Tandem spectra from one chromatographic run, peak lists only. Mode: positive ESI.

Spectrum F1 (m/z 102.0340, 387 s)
78.8792 / 5;
79.0183 / 62;
79.0558 / 4;
84.9581 / 15;
88.0243 / 100;
88.9285 / 8;
91.0253 / 22;
97.0307 / 22;
100.0350 / 26

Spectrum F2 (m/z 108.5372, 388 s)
88.0252 / 100;
90.9495 / 89;
90.9988 / 56;
105.0166 / 91

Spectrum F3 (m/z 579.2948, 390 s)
125.0291 / 27;
149.0268 / 30;
224.9526 / 33;
261.1106 / 26;
283.0270 / 28;
296.8405 / 25;
301.1393 / 100;
302.1456 / 38;
302.1801 / 24;
369.2076 / 24;
453.1351 / 30;
458.7809 / 24;
517.1257 / 30;
577.3747 / 27

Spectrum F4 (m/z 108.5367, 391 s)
86.0059 / 25;
89.5088 / 48;
90.3175 / 29;
97.5179 / 28;
98.5110 / 100;
99.0156 / 31;
99.4831 / 15;
100.1544 / 22;
100.7861 / 8

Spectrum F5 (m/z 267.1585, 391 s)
79.9120 / 47;
80.9443 / 30;
109.0665 / 35;
141.0927 / 12;
162.9147 / 33;
174.1029 / 18;
185.1293 / 35;
193.0677 / 36;
215.0633 / 42;
222.1883 / 24;
251.1811 / 24;
263.0579 / 33;
265.1870 / 27;
267.1573 / 100

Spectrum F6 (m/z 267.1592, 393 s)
98.9819 / 58;
101.0576 / 89;
125.0646 / 55;
165.1066 / 85;
175.0720 / 62;
203.2079 / 100;
208.9641 / 74;
221.1581 / 97;
227.0895 / 36

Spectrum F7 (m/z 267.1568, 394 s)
83.0849 / 63;
97.0649 / 35;
98.9939 / 26;
169.0925 / 61;
178.0757 / 34;
207.0977 / 53;
209.1138 / 53;
222.1557 / 35;
223.1109 / 32;
249.1813 / 32;
251.0079 / 10;
267.1577 / 100

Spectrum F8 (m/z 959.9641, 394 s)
137.9438 / 66;
193.0898 / 100;
199.1029 / 82;
227.9593 / 89;
250.1739 / 81;
267.0940 / 70;
298.9165 / 100;
341.0226 / 77;
419.1962 / 66;
472.8369 / 71;
499.0587 / 79;
725.2955 / 70;
824.9193 / 73;
945.6889 / 70

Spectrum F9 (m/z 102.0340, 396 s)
88.0188 / 64;
88.0347 / 64;
89.0280 / 100;
97.0296 / 71

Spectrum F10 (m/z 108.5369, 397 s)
87.0021 / 36;
93.9081 / 10;
96.0081 / 52;
97.5119 / 80;
98.5130 / 100;
106.5153 / 29

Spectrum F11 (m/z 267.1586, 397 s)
95.0870 / 66;
158.0615 / 100;
163.0820 / 83;
190.8997 / 88;
191.9724 / 68;
194.0466 / 92;
210.1152 / 46;
216.7748 / 99;
227.9710 / 75;
250.2522 / 58;
251.0422 / 68

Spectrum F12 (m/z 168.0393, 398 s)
125.0601 / 39;
149.0219 / 60;
149.9368 / 37;
151.0136 / 100;
151.8258 / 22;
162.0048 / 25

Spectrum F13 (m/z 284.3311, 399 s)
135.1167 / 100;
155.1037 / 38;
158.9676 / 87;
167.1745 / 62;
183.1033 / 93;
221.1669 / 88;
226.1437 / 72;
247.2422 / 77

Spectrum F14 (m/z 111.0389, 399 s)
85.0829 / 14;
87.0025 / 71;
87.9993 / 30;
88.0215 / 100;
91.0198 / 32;
96.0102 / 57;
97.0271 / 71;
99.0153 / 59;
100.0331 / 46;
101.1157 / 10;
101.8968 / 8;
105.0148 / 29;
106.0379 / 26;
111.0428 / 50

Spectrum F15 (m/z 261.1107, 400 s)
146.0736 / 48;
183.1384 / 30;
193.9887 / 44;
207.1463 / 39;
209.1512 / 33;
219.7915 / 5;
226.1560 / 36;
227.1616 / 23;
238.9729 / 25;
245.2429 / 35;
261.1132 / 100

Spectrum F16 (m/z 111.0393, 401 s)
79.0170 / 37;
87.0039 / 77;
88.0216 / 100;
96.0101 / 30;
97.0316 / 51;
99.0137 / 65;
100.0126 / 42;
100.9618 / 27;
105.0209 / 42;
108.0154 / 40;
109.0416 / 27

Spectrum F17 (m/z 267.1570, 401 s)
120.9177 / 23;
127.1386 / 40;
129.0669 / 38;
132.9831 / 37;
165.0889 / 40;
168.0394 / 56;
212.1382 / 51;
222.1527 / 38;
228.2325 / 32;
229.0652 / 34;
250.2085 / 44;
251.1842 / 44;
264.0067 / 5;
267.1595 / 100

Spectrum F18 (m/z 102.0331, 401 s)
79.0183 / 95;
88.0244 / 100;
88.1075 / 11;
92.0965 / 12;
97.0278 / 88

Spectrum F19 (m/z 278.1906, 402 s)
151.1433 / 55;
155.0841 / 28;
177.0664 / 28;
177.1696 / 30;
191.0895 / 39;
204.1018 / 52;
206.1090 / 48;
218.1060 / 46;
235.9614 / 47;
236.9978 / 59;
241.1968 / 29;
242.1395 / 60;
261.1140 / 29;
278.1885 / 100

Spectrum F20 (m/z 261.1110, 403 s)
139.0807 / 22;
175.1062 / 24;
183.1356 / 30;
205.0769 / 15;
207.1347 / 30;
225.1463 / 28;
227.1614 / 30;
230.1374 / 22;
235.0734 / 35;
261.1117 / 100

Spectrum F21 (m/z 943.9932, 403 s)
168.0367 / 41;
217.0794 / 38;
301.0889 / 29;
316.8404 / 35;
329.2132 / 33;
361.3275 / 32;
428.7249 / 29;
465.0186 / 30;
646.7738 / 28;
781.3552 / 28;
837.5106 / 28;
841.0468 / 37;
863.9449 / 29;
943.9967 / 100

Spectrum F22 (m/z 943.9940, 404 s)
191.0647 / 56;
322.9170 / 41;
442.6508 / 48;
595.3253 / 39;
600.4196 / 42;
621.4200 / 43;
624.5560 / 50;
644.1631 / 39;
705.1299 / 50;
749.7079 / 57;
753.7032 / 44;
785.7131 / 58;
940.5786 / 40;
943.9973 / 100

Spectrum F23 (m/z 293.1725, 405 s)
101.0617 / 9;
158.9627 / 16;
170.8627 / 19;
182.0558 / 16;
222.9861 / 26;
225.1256 / 16;
234.8876 / 20;
247.9588 / 19;
275.2551 / 19;
275.9515 / 29;
291.1583 / 23;
291.2364 / 19;
291.3551 / 9;
293.1747 / 100

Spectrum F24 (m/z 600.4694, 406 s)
242.2755 / 55;
250.9857 / 37;
265.1513 / 43;
313.2731 / 35;
331.0520 / 51;
348.8164 / 49;
407.1302 / 42;
416.2543 / 41;
426.3329 / 39;
451.0639 / 42;
475.2000 / 36;
534.8520 / 52;
584.4470 / 56;
600.4781 / 100

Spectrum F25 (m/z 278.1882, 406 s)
134.0167 / 64;
149.0201 / 49;
159.0103 / 79;
205.0856 / 51;
212.9982 / 74;
222.1082 / 100;
234.1357 / 67;
237.0742 / 63;
254.0310 / 58;
255.9548 / 78;
258.8604 / 64

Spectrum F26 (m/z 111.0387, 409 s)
88.0234 / 100;
96.0100 / 39;
97.0099 / 74;
99.0096 / 61;
109.0373 / 87;
111.0413 / 79

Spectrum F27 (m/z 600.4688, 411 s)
89.0603 / 22;
99.1144 / 13;
133.0815 / 11;
169.1971 / 12;
327.2105 / 12;
415.2646 / 12;
427.8771 / 12;
445.2556 / 11;
446.8090 / 14;
510.2089 / 11;
528.8682 / 11;
569.9888 / 14;
583.4326 / 21;
600.4600 / 100

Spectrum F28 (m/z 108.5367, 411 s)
87.0042 / 56;
88.0178 / 45;
89.5087 / 61;
97.5148 / 57;
98.5101 / 100

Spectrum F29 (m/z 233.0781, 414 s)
151.0783 / 26;
197.0099 / 33;
210.9170 / 20;
213.0938 / 21;
215.1242 / 37;
216.0553 / 30;
217.1115 / 20;
233.0815 / 100

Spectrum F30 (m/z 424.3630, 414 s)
125.0356 / 38;
133.0821 / 88;
239.1515 / 85;
307.1872 / 44;
312.1092 / 48;
327.3005 / 53;
328.9354 / 40;
336.8424 / 48;
359.2406 / 36;
405.2146 / 49;
407.3346 / 100;
407.4146 / 47;
408.3441 / 56;
409.3426 / 57

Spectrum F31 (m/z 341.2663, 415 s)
105.0371 / 16;
163.1455 / 9;
178.9282 / 12;
205.0883 / 9;
227.9531 / 14;
256.9288 / 10;
261.0495 / 9;
267.1198 / 10;
282.1314 / 9;
290.1279 / 9;
301.9175 / 11;
310.8288 / 14;
313.0548 / 11;
341.2696 / 100

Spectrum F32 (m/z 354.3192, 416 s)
113.0786 / 46;
147.0815 / 57;
169.0691 / 36;
197.0100 / 57;
228.1423 / 38;
249.0932 / 56;
281.9811 / 38;
288.9270 / 53;
297.2413 / 42;
303.1831 / 42;
307.2710 / 48;
314.2977 / 54;
331.2942 / 100;
337.0507 / 42

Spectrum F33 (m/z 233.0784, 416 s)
81.0767 / 84;
100.1305 / 43;
129.0579 / 75;
147.0458 / 87;
151.9362 / 60;
168.9477 / 66;
183.0738 / 61;
193.1340 / 20;
201.1220 / 53;
221.1493 / 100

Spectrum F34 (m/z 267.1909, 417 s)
185.1401 / 38;
235.1711 / 44;
245.0467 / 24;
247.9400 / 26;
249.1153 / 30;
249.1561 / 19;
249.8280 / 9;
267.1939 / 100

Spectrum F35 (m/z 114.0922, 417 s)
113.0258 / 19;
113.1061 / 19;
113.9661 / 28;
114.0918 / 100;
114.1126 / 13

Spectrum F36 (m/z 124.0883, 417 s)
91.0236 / 61;
100.0330 / 47;
105.0066 / 57;
124.0883 / 100

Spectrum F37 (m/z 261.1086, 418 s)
133.0931 / 49;
202.1551 / 51;
202.9331 / 84;
219.9594 / 51;
221.1551 / 66;
227.1658 / 100;
229.1764 / 61

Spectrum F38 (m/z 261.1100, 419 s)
80.9495 / 25;
101.9489 / 34;
137.0159 / 29;
169.0897 / 36;
177.0397 / 16;
177.1217 / 25;
179.1063 / 25;
189.9806 / 39;
219.9386 / 30;
224.9017 / 14;
261.1108 / 100

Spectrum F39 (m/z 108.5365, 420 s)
86.0039 / 96;
87.0005 / 96;
96.0061 / 90;
98.0129 / 100;
98.0781 / 13

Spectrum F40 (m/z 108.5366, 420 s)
87.0025 / 31;
88.0234 / 38;
90.9458 / 31;
96.0103 / 100;
98.0130 / 47;
98.9167 / 8;
99.0215 / 47

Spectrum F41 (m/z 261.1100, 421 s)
101.0596 / 21;
177.9191 / 14;
178.0092 / 21;
183.1356 / 23;
202.0166 / 31;
239.0710 / 20;
239.9540 / 19;
243.2356 / 23;
243.9958 / 15;
245.1088 / 22;
247.7395 / 16;
261.1105 / 100

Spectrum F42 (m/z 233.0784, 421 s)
97.1079 / 29;
150.9380 / 21;
167.9491 / 17;
172.0887 / 20;
173.9585 / 28;
199.1420 / 20;
201.0430 / 3;
210.9547 / 26;
217.1351 / 27;
217.1630 / 59;
218.1146 / 22;
218.1557 / 14;
233.0804 / 100

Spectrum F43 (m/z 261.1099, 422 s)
126.0961 / 28;
135.0059 / 33;
151.1115 / 36;
165.1629 / 21;
177.9801 / 35;
227.1345 / 23;
245.1213 / 20;
261.1118 / 100

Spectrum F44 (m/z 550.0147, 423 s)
115.9634 / 42;
259.0940 / 44;
301.8623 / 38;
311.1226 / 46;
337.0909 / 47;
339.2991 / 54;
386.7928 / 46;
451.0977 / 44;
491.1494 / 44;
526.9940 / 100;
527.5027 / 41;
531.5284 / 51;
536.9965 / 42;
540.4896 / 41

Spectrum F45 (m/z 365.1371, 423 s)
187.0275 / 56;
209.1022 / 55;
226.9518 / 68;
229.0771 / 45;
265.0445 / 100;
291.0565 / 51;
310.9831 / 58;
318.3924 / 59;
320.1436 / 49;
324.1578 / 73;
334.9663 / 87;
345.0099 / 58;
356.9124 / 75;
363.1703 / 84

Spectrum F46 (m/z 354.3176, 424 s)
89.0561 / 43;
99.0591 / 39;
131.0302 / 20;
147.0892 / 56;
176.9843 / 51;
181.0085 / 20;
218.9258 / 38;
230.1315 / 53;
250.1297 / 31;
277.9596 / 37;
283.0873 / 58;
317.0069 / 29;
331.3003 / 100;
337.2187 / 30

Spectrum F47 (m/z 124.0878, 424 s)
82.0282 / 74;
88.0216 / 24;
90.0173 / 12;
92.8784 / 58;
124.0879 / 100

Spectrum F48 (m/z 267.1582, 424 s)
109.1038 / 50;
171.0992 / 65;
205.1596 / 55;
207.1434 / 12;
248.8674 / 88;
249.2596 / 87;
265.1416 / 100

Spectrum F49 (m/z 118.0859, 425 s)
99.9455 / 17;
118.0858 / 100

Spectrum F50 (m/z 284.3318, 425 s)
82.9454 / 43;
95.0871 / 40;
233.0570 / 27;
251.1337 / 32;
265.1319 / 38;
265.2516 / 29;
284.3302 / 100

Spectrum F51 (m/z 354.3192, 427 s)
77.0030 / 61;
93.0337 / 64;
125.0357 / 73;
151.0210 / 47;
193.0814 / 49;
218.0912 / 46;
225.9077 / 47;
227.1195 / 47;
229.2035 / 47;
278.9482 / 57;
294.0726 / 63;
296.9398 / 69;
313.2958 / 100;
332.3082 / 72

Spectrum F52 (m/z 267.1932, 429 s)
82.9399 / 29;
111.1084 / 32;
137.1275 / 25;
167.1024 / 27;
213.1198 / 34;
220.9273 / 23;
224.9702 / 8;
226.9575 / 18;
231.0278 / 32;
231.0519 / 10;
248.9173 / 12;
249.0459 / 35;
265.1380 / 34;
267.1920 / 100

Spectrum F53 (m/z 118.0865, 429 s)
100.0786 / 16;
118.0870 / 100

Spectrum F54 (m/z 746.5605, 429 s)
76.0534 / 50;
89.0578 / 41;
187.9773 / 47;
280.9236 / 44;
284.1750 / 47;
313.0229 / 46;
336.9846 / 40;
344.9910 / 52;
352.9195 / 42;
376.9328 / 46;
502.2339 / 53;
509.1139 / 43;
714.4612 / 53;
746.5616 / 100

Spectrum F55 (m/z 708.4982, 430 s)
149.1286 / 35;
155.9590 / 28;
173.1281 / 28;
238.9970 / 33;
240.0246 / 34;
315.0557 / 25;
323.1631 / 32;
345.9628 / 29;
413.9734 / 33;
462.8944 / 28;
484.8775 / 36;
598.1946 / 34;
605.6619 / 38;
708.4969 / 100

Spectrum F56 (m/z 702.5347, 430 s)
113.1398 / 42;
218.0823 / 35;
244.9407 / 28;
278.8949 / 36;
333.8101 / 31;
335.3192 / 30;
383.1338 / 27;
388.2444 / 27;
422.8792 / 27;
441.5386 / 27;
501.7932 / 27;
509.8142 / 31;
564.9268 / 24;
702.5289 / 100

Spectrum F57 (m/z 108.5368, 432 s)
87.0043 / 100;
89.9381 / 80;
98.0092 / 100;
99.0710 / 88

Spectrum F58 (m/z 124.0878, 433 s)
100.0409 / 39;
124.0864 / 100

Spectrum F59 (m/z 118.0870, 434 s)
113.9618 / 20;
118.0867 / 100

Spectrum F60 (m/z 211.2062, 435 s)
85.0992 / 100;
95.0869 / 37;
105.0343 / 34;
107.0823 / 38;
108.0452 / 40;
140.1024 / 29;
143.0901 / 52;
149.0598 / 48;
151.9360 / 41;
159.1756 / 23;
192.9072 / 52;
194.0853 / 49

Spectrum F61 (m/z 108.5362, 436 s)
87.0024 / 55;
90.9438 / 27;
91.9457 / 24;
97.5158 / 61;
98.5111 / 100;
106.5235 / 42

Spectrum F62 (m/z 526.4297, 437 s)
89.0635 / 100;
170.9041 / 39;
188.1082 / 48;
239.0985 / 36;
239.1477 / 36;
257.9972 / 39;
262.9188 / 39;
327.1925 / 48;
338.1169 / 37;
348.0960 / 46;
402.8849 / 49;
482.9795 / 53;
485.3612 / 36;
524.8436 / 34

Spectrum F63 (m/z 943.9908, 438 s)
127.0803 / 31;
153.0876 / 25;
199.1420 / 21;
330.2457 / 24;
345.2794 / 25;
350.9172 / 23;
364.9303 / 24;
577.7855 / 30;
588.8381 / 38;
650.3179 / 23;
811.5098 / 24;
854.5282 / 32;
924.4421 / 30;
943.9863 / 100

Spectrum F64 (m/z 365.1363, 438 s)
190.9300 / 22;
195.2004 / 28;
238.8989 / 72;
275.1923 / 78;
307.6719 / 9;
319.1554 / 100;
332.9499 / 53;
339.1599 / 41;
343.8476 / 59;
359.2597 / 59;
360.0250 / 37;
363.2650 / 43

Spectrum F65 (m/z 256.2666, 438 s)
80.9514 / 16;
88.0813 / 8;
101.0576 / 10;
163.0770 / 14;
195.9177 / 10;
213.9160 / 12;
235.9674 / 11;
239.1420 / 14;
256.2647 / 100

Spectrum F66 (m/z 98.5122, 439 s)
87.0035 / 48;
87.0674 / 11;
87.1101 / 23;
88.0198 / 100;
88.9829 / 15;
97.0081 / 38

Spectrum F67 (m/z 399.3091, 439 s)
169.0951 / 49;
179.1092 / 46;
253.1700 / 54;
255.0555 / 53;
270.0196 / 49;
299.1606 / 38;
312.1833 / 61;
315.8188 / 41;
337.0655 / 49;
347.1995 / 41;
379.3186 / 42;
397.2352 / 35;
399.3036 / 100

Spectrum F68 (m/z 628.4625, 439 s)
77.9129 / 36;
99.0809 / 38;
133.0886 / 35;
166.1070 / 35;
178.8778 / 45;
216.9302 / 61;
229.0411 / 100;
261.1140 / 34;
337.0509 / 38;
369.3644 / 33;
497.8381 / 33;
527.8683 / 49;
580.7571 / 62;
628.4592 / 94

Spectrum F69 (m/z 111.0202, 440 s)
87.0026 / 68;
96.0102 / 100

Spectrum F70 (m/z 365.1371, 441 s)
80.9461 / 47;
138.9849 / 52;
194.9869 / 41;
212.9724 / 32;
224.1426 / 56;
235.9464 / 41;
240.0899 / 46;
253.1354 / 32;
276.9268 / 9;
319.1417 / 50;
325.2544 / 48;
347.0479 / 32;
347.9670 / 36;
365.1380 / 100

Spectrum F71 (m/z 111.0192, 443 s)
87.0025 / 76;
88.0263 / 100;
97.0316 / 43;
99.0106 / 78;
99.0473 / 13;
107.0104 / 66

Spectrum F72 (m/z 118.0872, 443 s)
109.5175 / 11;
118.0874 / 100

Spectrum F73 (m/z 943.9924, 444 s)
168.0419 / 41;
229.9626 / 41;
303.9591 / 32;
353.2898 / 35;
366.1961 / 38;
393.0344 / 30;
567.1217 / 35;
635.1530 / 32;
666.8578 / 33;
677.1442 / 38;
699.6241 / 31;
748.9677 / 33;
923.0346 / 32;
943.9971 / 100

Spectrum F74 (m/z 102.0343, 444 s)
88.0235 / 67;
97.0293 / 67;
99.5289 / 100;
99.6139 / 16;
99.6675 / 17;
99.6993 / 17;
99.7936 / 26

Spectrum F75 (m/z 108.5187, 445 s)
76.4406 / 53;
87.5057 / 58;
87.6043 / 10;
97.5120 / 31;
98.0141 / 60;
98.5114 / 100;
99.8760 / 5

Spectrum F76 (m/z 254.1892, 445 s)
85.0645 / 46;
125.0291 / 33;
141.1658 / 57;
144.0574 / 44;
163.0796 / 26;
169.0925 / 39;
176.9711 / 35;
212.0071 / 35;
220.1394 / 50;
221.1464 / 62;
227.1406 / 58;
235.9614 / 52;
235.9950 / 41;
254.1904 / 100

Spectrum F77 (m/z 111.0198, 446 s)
79.0134 / 69;
87.0005 / 72;
88.0215 / 20;
96.0100 / 89;
96.9923 / 38;
97.0090 / 100;
97.0295 / 24;
99.0121 / 83;
99.0946 / 34;
100.0289 / 63;
102.9166 / 25;
105.0166 / 93;
106.0132 / 82;
106.0357 / 90

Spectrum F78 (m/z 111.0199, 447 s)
79.0187 / 61;
87.0045 / 63;
88.0233 / 59;
96.0121 / 56;
97.0307 / 74;
98.0190 / 55;
99.0149 / 96;
100.0121 / 100;
105.0167 / 52

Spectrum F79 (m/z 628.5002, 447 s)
89.0579 / 49;
107.0906 / 49;
163.9718 / 42;
245.8656 / 39;
261.1040 / 38;
304.1148 / 38;
342.9890 / 42;
363.8675 / 44;
407.3665 / 37;
416.2620 / 61;
447.2842 / 37;
492.9085 / 61;
611.4540 / 43;
628.4912 / 100

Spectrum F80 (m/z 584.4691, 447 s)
90.9761 / 44;
97.0629 / 67;
105.0309 / 42;
113.0954 / 38;
133.0858 / 100;
177.1094 / 42;
179.0717 / 67;
217.0764 / 42;
304.2639 / 50;
371.2257 / 69;
372.2504 / 39;
460.9036 / 42;
566.2646 / 47;
568.4713 / 37

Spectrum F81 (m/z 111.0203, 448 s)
87.0043 / 84;
87.0470 / 6;
90.0098 / 63;
96.0078 / 78;
96.0192 / 65;
97.0320 / 74;
97.9877 / 31;
98.8990 / 47;
98.9840 / 18;
99.0124 / 100;
99.9178 / 24;
105.0148 / 69;
106.0093 / 14;
107.0105 / 52

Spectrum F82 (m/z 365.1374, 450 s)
97.1040 / 7;
118.9712 / 33;
135.8410 / 7;
184.0433 / 100;
210.9084 / 42;
305.1697 / 55;
343.0223 / 62;
363.2232 / 69

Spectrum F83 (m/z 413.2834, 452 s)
117.0963 / 88;
125.0266 / 50;
166.9071 / 48;
170.9585 / 43;
241.9688 / 55;
251.8647 / 52;
257.1930 / 55;
263.9706 / 71;
275.0303 / 33;
301.1369 / 39;
351.1886 / 39;
379.2520 / 14;
409.9019 / 18;
411.3611 / 100

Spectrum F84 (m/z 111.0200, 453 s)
87.0035 / 51;
88.0196 / 30;
97.0080 / 31;
99.0138 / 100;
100.0130 / 28;
107.1276 / 8;
108.9958 / 22

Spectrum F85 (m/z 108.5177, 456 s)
78.0164 / 68;
90.9458 / 30;
91.5078 / 43;
98.5130 / 100;
98.7289 / 18;
99.5107 / 37;
101.5678 / 7

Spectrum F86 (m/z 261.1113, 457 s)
80.9514 / 37;
106.1321 / 11;
154.0978 / 38;
165.1169 / 50;
192.9323 / 24;
227.1705 / 18;
261.1130 / 100

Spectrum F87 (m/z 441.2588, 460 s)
118.9755 / 28;
137.1346 / 30;
226.9457 / 24;
251.1588 / 21;
268.1572 / 15;
277.0057 / 20;
278.1783 / 35;
281.7841 / 32;
281.9310 / 20;
333.1239 / 21;
356.8408 / 13;
367.9327 / 11;
438.7733 / 14;
441.2626 / 100

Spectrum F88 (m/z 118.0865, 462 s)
114.9529 / 12;
115.9611 / 23;
118.0858 / 100

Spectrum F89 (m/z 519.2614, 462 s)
89.0597 / 14;
133.0678 / 12;
243.1238 / 14;
252.0448 / 16;
299.0639 / 11;
304.2361 / 15;
307.1279 / 11;
364.1794 / 14;
430.1378 / 13;
458.1590 / 13;
473.7055 / 11;
504.2364 / 16;
517.3920 / 12;
519.2579 / 100

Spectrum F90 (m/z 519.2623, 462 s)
135.0056 / 21;
181.9508 / 33;
194.9308 / 24;
205.0795 / 20;
223.1252 / 26;
337.8353 / 24;
381.3455 / 21;
394.2485 / 22;
458.0863 / 20;
489.9773 / 20;
501.1827 / 21;
516.3430 / 25;
517.3554 / 21;
519.2605 / 100

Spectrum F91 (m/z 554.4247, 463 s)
89.0615 / 39;
133.0914 / 73;
161.0851 / 48;
221.1371 / 45;
293.2273 / 54;
309.1482 / 40;
327.2211 / 35;
342.7568 / 35;
357.0620 / 39;
397.1472 / 40;
415.8075 / 39;
508.3827 / 42;
537.4103 / 39;
554.4243 / 100

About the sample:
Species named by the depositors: Homo sapiens
Instrument: maXis
Preparation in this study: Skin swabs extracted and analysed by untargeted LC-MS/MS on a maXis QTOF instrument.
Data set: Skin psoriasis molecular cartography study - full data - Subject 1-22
